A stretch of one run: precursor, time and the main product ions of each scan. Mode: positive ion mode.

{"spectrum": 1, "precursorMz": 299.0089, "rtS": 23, "ions": [[130.938, 6], [135.003, 100], [187.000, 7], [217.018, 34], [217.081, 7], [239.000, 42], [299.009, 33]]}

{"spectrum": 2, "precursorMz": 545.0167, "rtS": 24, "ions": [[135.002, 39], [186.993, 9], [217.007, 13], [239.002, 13], [268.996, 28], [299.010, 100], [299.039, 19], [321.002, 17], [381.010, 14], [381.031, 8], [463.023, 39], [463.053, 9], [485.008, 12], [545.018, 64]]}

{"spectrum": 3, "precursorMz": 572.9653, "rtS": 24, "ions": [[186.995, 57], [202.965, 14], [244.950, 21], [244.964, 69], [268.998, 84], [327.059, 13], [408.956, 60], [431.038, 15], [433.002, 67], [490.951, 53], [490.969, 22], [490.996, 22], [512.893, 17], [572.962, 100]]}

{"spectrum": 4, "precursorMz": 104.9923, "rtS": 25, "ions": [[51.024, 4], [59.064, 7], [61.092, 2], [64.020, 30], [104.995, 100]]}

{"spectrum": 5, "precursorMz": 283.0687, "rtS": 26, "ions": [[96.951, 5], [114.962, 33], [162.134, 3], [171.023, 7], [204.913, 5], [212.128, 4], [213.131, 6], [223.045, 3], [223.094, 5], [223.136, 4], [227.085, 11], [247.167, 4], [265.187, 4], [283.070, 100]]}

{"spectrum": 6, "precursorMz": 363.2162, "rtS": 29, "ions": [[121.063, 7], [221.133, 6], [243.071, 6], [251.105, 6], [267.163, 6], [302.027, 6], [303.093, 12], [305.108, 8], [309.193, 6], [327.208, 8], [345.222, 6], [346.015, 51], [346.236, 8], [363.214, 100]]}

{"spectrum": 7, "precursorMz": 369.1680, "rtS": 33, "ions": [[59.063, 9], [69.042, 2], [101.059, 2], [105.073, 25], [119.050, 6], [149.023, 9], [309.098, 13], [311.279, 3], [333.277, 14], [369.166, 100]]}

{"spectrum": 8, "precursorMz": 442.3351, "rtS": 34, "ions": [[59.053, 11], [117.091, 14], [175.134, 18], [219.171, 4], [233.180, 10], [424.260, 8], [425.316, 100], [442.333, 73]]}

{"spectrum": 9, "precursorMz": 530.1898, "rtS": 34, "ions": [[144.107, 5], [155.112, 5], [162.088, 5], [267.111, 8], [295.107, 5], [341.114, 79], [401.170, 4], [409.172, 6], [471.143, 4], [512.195, 19], [530.195, 100]]}

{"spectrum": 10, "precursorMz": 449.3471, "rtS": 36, "ions": [[59.060, 1], [74.099, 15], [195.026, 5], [285.092, 5], [297.139, 3], [302.189, 1], [337.022, 6], [376.257, 31], [388.184, 6], [393.085, 8], [449.347, 100]]}

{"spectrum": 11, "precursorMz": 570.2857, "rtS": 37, "ions": [[116.968, 12], [195.036, 98], [570.286, 100]]}

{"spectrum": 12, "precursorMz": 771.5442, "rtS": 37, "ions": [[376.259, 42], [377.261, 100], [378.264, 97], [379.267, 37], [393.285, 19], [394.287, 49], [395.290, 50], [396.293, 24], [754.523, 25], [771.546, 42]]}

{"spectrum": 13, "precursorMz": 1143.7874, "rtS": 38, "ions": [[376.258, 56], [393.285, 100], [751.506, 29], [768.533, 80], [1143.780, 19]]}

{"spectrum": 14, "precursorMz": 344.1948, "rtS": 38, "ions": [[59.064, 100], [85.029, 11], [115.056, 5], [135.044, 8], [152.066, 6], [174.996, 5], [201.054, 29], [215.023, 7], [233.046, 7], [241.235, 5], [286.144, 75], [327.081, 52], [327.187, 5], [344.196, 89]]}

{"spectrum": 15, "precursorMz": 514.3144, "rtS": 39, "ions": [[55.058, 1], [83.089, 2], [100.113, 16], [119.087, 7], [135.082, 2], [281.143, 2], [415.210, 10], [512.666, 1], [514.314, 100]]}

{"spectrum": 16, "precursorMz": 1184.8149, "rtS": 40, "ions": [[434.311, 100], [809.559, 31], [1184.804, 11]]}

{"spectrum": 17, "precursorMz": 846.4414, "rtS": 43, "ions": [[119.086, 11], [281.138, 6], [415.211, 100], [432.237, 51], [846.437, 25]]}

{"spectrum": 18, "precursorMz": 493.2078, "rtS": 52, "ions": [[195.039, 10], [275.068, 21], [331.134, 50], [364.178, 16], [377.095, 22], [387.182, 10], [387.201, 20], [395.099, 38], [433.137, 10], [433.155, 9], [451.143, 18], [451.163, 100], [476.304, 29], [493.209, 69]]}

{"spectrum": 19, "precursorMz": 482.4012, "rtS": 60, "ions": [[89.062, 9], [133.085, 17], [177.111, 8], [195.030, 11], [279.224, 8], [283.174, 66], [401.337, 8], [401.353, 11], [411.321, 11], [411.333, 7], [429.337, 39], [447.347, 41], [465.362, 58], [482.401, 100]]}

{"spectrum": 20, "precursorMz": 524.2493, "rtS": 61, "ions": [[331.133, 18], [377.091, 8], [387.193, 9], [395.099, 31], [433.152, 8], [451.162, 100], [507.235, 5], [524.245, 12]]}

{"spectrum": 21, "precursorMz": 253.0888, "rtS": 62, "ions": [[59.063, 41], [116.968, 60], [134.978, 7], [195.036, 100], [253.090, 11]]}

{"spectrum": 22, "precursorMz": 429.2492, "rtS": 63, "ions": [[59.062, 24], [195.039, 10], [235.071, 2], [262.948, 5], [265.145, 5], [268.265, 23], [271.163, 10], [289.144, 4], [370.967, 9], [371.054, 3], [371.325, 15], [383.316, 18], [393.336, 1], [429.250, 100]]}

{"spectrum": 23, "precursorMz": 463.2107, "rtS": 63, "ions": [[59.063, 32], [195.043, 1], [223.062, 3], [342.030, 3], [376.242, 3], [399.328, 2], [430.082, 4], [446.118, 15], [463.207, 100]]}

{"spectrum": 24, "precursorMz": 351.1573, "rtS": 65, "ions": [[133.029, 5], [149.023, 8], [193.065, 74], [202.080, 5], [221.097, 8], [231.082, 16], [232.981, 9], [233.058, 15], [259.072, 19], [277.085, 100], [293.006, 9], [319.224, 6], [333.280, 7], [351.158, 28]]}

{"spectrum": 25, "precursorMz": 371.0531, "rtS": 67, "ions": [[59.063, 88], [116.967, 35], [146.873, 9], [161.025, 9], [175.015, 19], [195.036, 52], [232.975, 8], [268.263, 100], [293.000, 21], [311.186, 10], [315.135, 24], [329.005, 16], [353.046, 37], [371.053, 72]]}

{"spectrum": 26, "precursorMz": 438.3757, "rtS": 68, "ions": [[89.063, 20], [133.085, 26], [195.126, 9], [227.195, 10], [239.148, 100], [256.964, 7], [337.216, 15], [367.305, 12], [378.134, 8], [385.310, 11], [397.235, 8], [421.325, 8], [421.350, 48], [438.374, 78]]}

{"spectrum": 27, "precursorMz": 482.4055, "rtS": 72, "ions": [[89.062, 12], [125.000, 11], [133.088, 16], [184.073, 100], [281.051, 12], [283.175, 82], [401.345, 11], [411.320, 13], [419.346, 8], [429.333, 23], [447.346, 41], [464.324, 12], [465.369, 33], [482.403, 87]]}

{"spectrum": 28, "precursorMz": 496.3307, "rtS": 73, "ions": [[86.095, 1], [86.099, 2], [89.060, 4], [104.112, 3], [124.998, 2], [133.083, 3], [184.074, 17], [185.076, 10], [186.080, 4], [283.171, 14], [478.326, 15], [479.384, 6], [479.410, 1], [496.327, 100]]}

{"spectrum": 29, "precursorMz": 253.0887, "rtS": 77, "ions": [[59.063, 33], [116.969, 56], [134.978, 6], [195.036, 100], [253.090, 10]]}

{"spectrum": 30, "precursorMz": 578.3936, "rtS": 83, "ions": [[184.074, 13], [395.105, 5], [451.163, 11], [502.335, 7], [520.337, 100], [561.276, 5], [578.395, 7]]}

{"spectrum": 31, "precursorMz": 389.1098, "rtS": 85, "ions": [[116.969, 27], [134.978, 5], [195.036, 100], [371.055, 19]]}

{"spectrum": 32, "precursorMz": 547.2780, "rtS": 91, "ions": [[59.064, 14], [133.086, 9], [184.073, 100], [185.076, 26], [291.233, 9], [292.235, 12], [383.142, 15], [404.237, 16], [425.153, 8], [427.010, 21], [487.031, 12], [529.351, 23], [530.374, 91], [547.280, 77]]}

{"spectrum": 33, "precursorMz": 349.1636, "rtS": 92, "ions": [[113.059, 9], [267.161, 67], [279.945, 4], [285.182, 9], [331.211, 10], [349.163, 100]]}

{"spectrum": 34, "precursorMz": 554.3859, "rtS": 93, "ions": [[184.073, 48], [478.328, 5], [496.339, 100]]}

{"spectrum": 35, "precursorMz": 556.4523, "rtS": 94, "ions": [[223.167, 4], [279.230, 4], [343.260, 5], [379.282, 6], [391.360, 8], [393.379, 5], [405.379, 5], [467.393, 6], [503.410, 32], [521.421, 100], [539.432, 36], [556.444, 20]]}

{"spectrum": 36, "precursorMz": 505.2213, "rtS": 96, "ions": [[59.063, 48], [195.041, 9], [362.210, 12], [364.277, 3], [364.296, 23], [505.222, 100]]}

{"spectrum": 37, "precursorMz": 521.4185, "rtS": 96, "ions": [[104.107, 25], [184.073, 100], [185.077, 31], [195.033, 8], [391.356, 7], [461.188, 7], [461.246, 6], [462.245, 5], [467.392, 6], [485.406, 10], [503.340, 36], [503.402, 17], [519.663, 5], [521.415, 59]]}

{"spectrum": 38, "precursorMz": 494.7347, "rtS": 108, "ions": [[59.063, 12], [104.108, 13], [184.071, 38], [229.005, 17], [283.260, 13], [300.290, 100], [365.200, 19], [379.100, 17], [421.239, 17], [435.170, 44], [459.344, 44], [476.361, 14], [477.216, 42], [477.294, 14]]}

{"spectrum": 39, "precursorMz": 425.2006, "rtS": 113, "ions": [[59.066, 3], [89.062, 7], [133.086, 6], [134.094, 5], [149.018, 4], [172.982, 5], [177.114, 5], [239.150, 6], [240.158, 4], [408.337, 60], [425.198, 100]]}

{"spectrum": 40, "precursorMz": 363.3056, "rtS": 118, "ions": [[116.964, 6], [195.040, 7], [242.984, 8], [251.054, 34], [303.217, 100], [304.213, 21], [321.226, 30]]}

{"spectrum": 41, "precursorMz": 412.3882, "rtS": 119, "ions": [[59.063, 77], [100.113, 5], [149.024, 8], [217.019, 38], [218.022, 51], [232.981, 15], [293.005, 11], [293.180, 5], [323.184, 3], [352.042, 14], [412.387, 100]]}

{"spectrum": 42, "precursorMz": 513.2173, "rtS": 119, "ions": [[184.073, 5], [186.081, 3], [232.985, 11], [250.990, 5], [319.193, 10], [457.151, 77], [513.219, 100]]}

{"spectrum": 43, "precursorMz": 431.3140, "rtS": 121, "ions": [[116.969, 4], [195.034, 17], [237.083, 25], [371.233, 2], [431.313, 100]]}

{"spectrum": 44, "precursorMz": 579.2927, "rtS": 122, "ions": [[59.063, 15], [319.200, 3], [325.216, 2], [355.216, 4], [373.226, 3], [385.348, 2], [441.353, 2], [465.177, 11], [480.341, 2], [499.398, 4], [519.200, 3], [519.247, 2], [561.494, 7], [579.291, 100]]}

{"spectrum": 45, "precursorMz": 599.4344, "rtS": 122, "ions": [[59.063, 8], [184.071, 4], [219.173, 6], [319.195, 100], [337.204, 14], [470.232, 11], [526.304, 7]]}

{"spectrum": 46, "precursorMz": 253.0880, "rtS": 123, "ions": [[59.063, 43], [116.968, 73], [134.978, 6], [195.036, 100], [253.090, 11]]}

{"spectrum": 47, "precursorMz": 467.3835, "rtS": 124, "ions": [[59.064, 38], [273.026, 5], [280.237, 20], [327.178, 4], [334.282, 4], [346.992, 8], [390.358, 4], [404.362, 30], [406.991, 5], [409.377, 28], [414.347, 27], [432.355, 36], [450.363, 33], [467.387, 100]]}

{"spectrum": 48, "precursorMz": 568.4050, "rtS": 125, "ions": [[184.074, 13], [492.343, 7], [510.355, 100], [568.407, 11]]}

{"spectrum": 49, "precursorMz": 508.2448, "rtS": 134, "ions": [[104.108, 12], [147.021, 8], [184.074, 9], [321.029, 9], [322.031, 15], [323.034, 20], [337.185, 5], [377.092, 11], [378.096, 38], [379.097, 73], [434.159, 25], [435.160, 85], [491.222, 100], [508.250, 24]]}

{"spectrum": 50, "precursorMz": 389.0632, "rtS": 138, "ions": [[116.968, 30], [195.036, 100], [371.054, 20], [389.063, 7]]}

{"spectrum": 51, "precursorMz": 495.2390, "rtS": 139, "ions": [[59.063, 4], [217.018, 32], [239.000, 100], [301.075, 6], [301.193, 5], [301.211, 9], [377.204, 6], [454.183, 4], [495.241, 65]]}

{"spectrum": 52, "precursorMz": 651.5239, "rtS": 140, "ions": [[59.063, 14], [184.073, 64], [185.075, 11], [201.045, 4], [295.194, 3], [354.227, 10], [395.069, 12], [395.227, 3], [457.303, 3], [489.228, 7], [547.285, 3], [607.387, 15], [633.443, 6], [651.528, 100]]}

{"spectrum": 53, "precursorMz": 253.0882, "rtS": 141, "ions": [[59.063, 40], [116.968, 60], [134.977, 5], [195.037, 100], [253.090, 7]]}

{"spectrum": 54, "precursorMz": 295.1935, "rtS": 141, "ions": [[71.953, 1], [116.968, 6], [139.040, 1], [161.094, 1], [195.035, 13], [196.037, 1], [197.084, 2], [199.040, 1], [207.112, 1], [221.117, 2], [225.113, 1], [237.082, 12], [277.160, 1], [295.194, 100]]}

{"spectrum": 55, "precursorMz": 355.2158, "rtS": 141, "ions": [[295.194, 100], [313.204, 22], [355.214, 11]]}

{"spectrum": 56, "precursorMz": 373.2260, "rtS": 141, "ions": [[59.062, 16], [81.070, 7], [192.132, 8], [246.223, 8], [264.238, 15], [264.246, 15], [271.939, 10], [295.193, 100], [296.187, 10], [313.201, 55], [338.279, 41], [355.209, 25], [356.110, 47], [356.285, 8]]}

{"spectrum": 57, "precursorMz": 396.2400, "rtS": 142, "ions": [[149.024, 17], [261.151, 4], [295.194, 100], [313.205, 22], [355.213, 11], [379.212, 7]]}

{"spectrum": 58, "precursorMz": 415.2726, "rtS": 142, "ions": [[295.194, 100], [313.206, 19], [355.215, 25]]}

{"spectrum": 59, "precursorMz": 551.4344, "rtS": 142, "ions": [[295.193, 100], [313.204, 26], [491.220, 5], [491.240, 8], [551.435, 78]]}

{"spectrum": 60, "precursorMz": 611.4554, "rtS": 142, "ions": [[280.235, 4], [295.194, 100], [313.205, 22], [355.223, 10], [491.234, 6], [551.431, 78], [569.449, 5], [576.469, 8], [594.474, 10], [611.455, 8]]}

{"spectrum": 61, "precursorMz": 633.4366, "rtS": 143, "ions": [[377.200, 11], [453.181, 5], [573.411, 100], [591.421, 10], [633.444, 59]]}

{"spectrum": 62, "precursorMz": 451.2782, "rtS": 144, "ions": [[59.063, 72], [195.036, 15], [295.192, 19], [310.172, 11], [352.320, 7], [390.989, 13], [391.072, 11], [391.193, 11], [392.279, 11], [415.354, 21], [433.375, 16], [434.165, 6], [434.209, 23], [451.283, 100]]}

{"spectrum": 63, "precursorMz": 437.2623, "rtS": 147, "ions": [[59.062, 59], [243.159, 5], [256.965, 65], [274.978, 5], [295.193, 27], [316.983, 12], [336.182, 13], [355.209, 7], [377.198, 100], [393.026, 5], [395.200, 11], [419.352, 9], [420.330, 6], [437.260, 82]]}

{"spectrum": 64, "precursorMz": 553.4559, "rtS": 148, "ions": [[59.063, 41], [59.083, 4], [105.114, 5], [166.063, 3], [184.072, 24], [195.036, 22], [493.211, 3], [497.349, 49], [512.200, 8], [535.205, 8], [553.464, 100]]}

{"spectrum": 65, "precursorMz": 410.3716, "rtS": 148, "ions": [[59.063, 54], [71.087, 5], [115.077, 5], [149.024, 100], [167.034, 8], [217.021, 16], [261.148, 6], [375.334, 5], [393.230, 48], [393.317, 8], [410.372, 96]]}

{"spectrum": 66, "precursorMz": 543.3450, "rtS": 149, "ions": [[59.064, 2], [104.108, 9], [162.948, 2], [195.039, 2], [217.017, 2], [238.995, 3], [316.953, 2], [395.175, 3], [459.212, 3], [503.243, 4], [506.356, 15], [508.459, 2], [513.828, 2], [543.344, 100]]}

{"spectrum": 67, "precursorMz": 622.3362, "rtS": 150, "ions": [[104.109, 5], [162.945, 1], [184.073, 4], [236.982, 1], [282.052, 1], [399.327, 1], [428.379, 2], [447.221, 3], [459.223, 4], [503.239, 3], [506.295, 8], [562.219, 2], [562.317, 10], [622.337, 100]]}

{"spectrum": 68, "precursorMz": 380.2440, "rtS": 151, "ions": [[321.209, 100], [322.215, 5], [339.184, 5], [339.220, 14], [380.249, 24]]}

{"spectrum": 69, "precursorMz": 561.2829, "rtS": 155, "ions": [[59.063, 14], [195.036, 1], [321.208, 2], [321.230, 2], [367.238, 1], [381.235, 1], [441.155, 3], [441.171, 2], [479.195, 8], [491.203, 2], [497.198, 2], [501.161, 1], [501.272, 5], [561.281, 100]]}

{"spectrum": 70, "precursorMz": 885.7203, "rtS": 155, "ions": [[321.211, 50], [339.222, 7], [603.465, 100], [885.709, 22]]}

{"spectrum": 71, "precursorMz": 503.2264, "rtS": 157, "ions": [[147.021, 14], [195.033, 9], [232.981, 6], [321.028, 42], [321.207, 14], [323.230, 8], [377.090, 100], [433.158, 30], [442.992, 9], [503.233, 87]]}

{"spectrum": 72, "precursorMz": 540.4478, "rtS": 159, "ions": [[89.060, 6], [133.086, 10], [177.116, 7], [195.035, 5], [221.137, 2], [227.183, 1], [283.177, 3], [327.201, 30], [469.405, 3], [480.199, 11], [487.418, 6], [505.423, 16], [523.419, 26], [540.447, 100]]}

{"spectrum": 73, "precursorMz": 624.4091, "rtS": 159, "ions": [[59.061, 13], [59.066, 11], [104.104, 7], [430.218, 12], [465.173, 15], [504.241, 6], [506.288, 8], [520.186, 8], [562.297, 10], [562.317, 12], [562.328, 21], [564.412, 4], [565.258, 4], [624.417, 100]]}

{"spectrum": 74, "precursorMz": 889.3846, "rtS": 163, "ions": [[59.063, 7], [195.036, 31], [253.089, 100], [695.356, 32], [889.383, 25]]}

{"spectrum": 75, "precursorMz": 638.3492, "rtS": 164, "ions": [[337.023, 8], [393.085, 6], [394.089, 5], [470.122, 4], [525.179, 9], [526.182, 26], [581.241, 15], [582.246, 100]]}

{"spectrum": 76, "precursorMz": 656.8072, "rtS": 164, "ions": [[525.177, 6], [527.185, 8], [581.241, 23], [582.246, 9], [583.249, 41], [584.255, 6], [637.305, 66], [638.307, 5], [639.310, 100], [640.313, 19], [654.330, 8], [656.810, 13]]}

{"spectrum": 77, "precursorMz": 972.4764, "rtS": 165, "ions": [[581.242, 16], [637.305, 100], [654.328, 24], [972.480, 16]]}

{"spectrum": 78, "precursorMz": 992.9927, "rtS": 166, "ions": [[581.240, 13], [637.302, 100], [654.329, 22], [695.356, 66], [992.981, 7]]}

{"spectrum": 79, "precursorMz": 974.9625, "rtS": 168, "ions": [[581.239, 28], [637.305, 100], [638.312, 8], [654.314, 6], [654.343, 11], [659.287, 68], [974.958, 35]]}

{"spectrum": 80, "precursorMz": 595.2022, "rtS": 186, "ions": [[59.063, 31], [195.039, 2], [401.194, 9], [414.959, 2], [506.439, 5], [542.446, 3], [559.464, 9], [560.468, 15], [560.495, 10], [577.482, 17], [578.469, 5], [595.200, 100]]}

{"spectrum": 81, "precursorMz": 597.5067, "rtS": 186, "ions": [[59.062, 13], [245.219, 7], [281.247, 44], [299.255, 13], [317.265, 25], [404.354, 13], [455.140, 23], [526.468, 11], [544.480, 26], [561.493, 30], [562.491, 100], [579.491, 34], [579.510, 28], [580.493, 19]]}

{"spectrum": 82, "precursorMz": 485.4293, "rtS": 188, "ions": [[100.114, 60], [195.032, 8], [323.222, 5], [324.231, 8], [327.158, 3], [365.146, 4], [425.222, 4], [467.321, 4], [468.328, 4], [485.427, 100]]}

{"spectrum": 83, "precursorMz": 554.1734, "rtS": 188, "ions": [[207.031, 9], [223.065, 24], [266.999, 22], [281.051, 22], [285.011, 4], [297.083, 5], [355.069, 72], [371.101, 100], [519.136, 4], [537.138, 5], [554.172, 18]]}

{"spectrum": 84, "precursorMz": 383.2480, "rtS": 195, "ions": [[323.225, 100], [341.236, 18], [383.251, 15]]}

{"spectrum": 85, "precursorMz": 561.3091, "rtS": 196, "ions": [[217.018, 100], [367.282, 13], [561.310, 28]]}

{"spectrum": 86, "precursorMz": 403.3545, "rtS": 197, "ions": [[59.063, 100], [95.089, 6], [147.118, 5], [175.145, 5], [198.197, 5], [211.177, 6], [217.021, 4], [227.168, 5], [244.190, 4], [403.350, 16]]}

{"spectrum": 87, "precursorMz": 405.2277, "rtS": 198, "ions": [[59.062, 3], [71.092, 3], [195.038, 3], [323.226, 34], [327.286, 1], [341.230, 10], [405.227, 100]]}

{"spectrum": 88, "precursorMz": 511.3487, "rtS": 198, "ions": [[59.062, 28], [184.073, 2], [217.018, 4], [370.347, 1], [511.349, 100]]}

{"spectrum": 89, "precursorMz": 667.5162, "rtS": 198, "ions": [[309.209, 19], [323.227, 43], [327.221, 4], [341.236, 10], [383.252, 6], [607.495, 38], [625.502, 3], [667.515, 100]]}

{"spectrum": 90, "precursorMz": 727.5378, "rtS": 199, "ions": [[309.210, 17], [323.225, 17], [383.247, 9], [443.267, 23], [607.494, 22], [667.513, 100], [727.541, 9]]}

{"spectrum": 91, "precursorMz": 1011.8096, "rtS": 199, "ions": [[309.210, 5], [667.515, 100], [727.539, 13], [1011.805, 96]]}

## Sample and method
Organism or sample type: Homo sapiens
Study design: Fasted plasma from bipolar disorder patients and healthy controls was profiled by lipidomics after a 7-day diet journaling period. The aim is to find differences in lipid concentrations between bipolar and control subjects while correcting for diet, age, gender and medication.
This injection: method: positive mode QTOF; clinical group: healthy control; material: fasted plasma
Title: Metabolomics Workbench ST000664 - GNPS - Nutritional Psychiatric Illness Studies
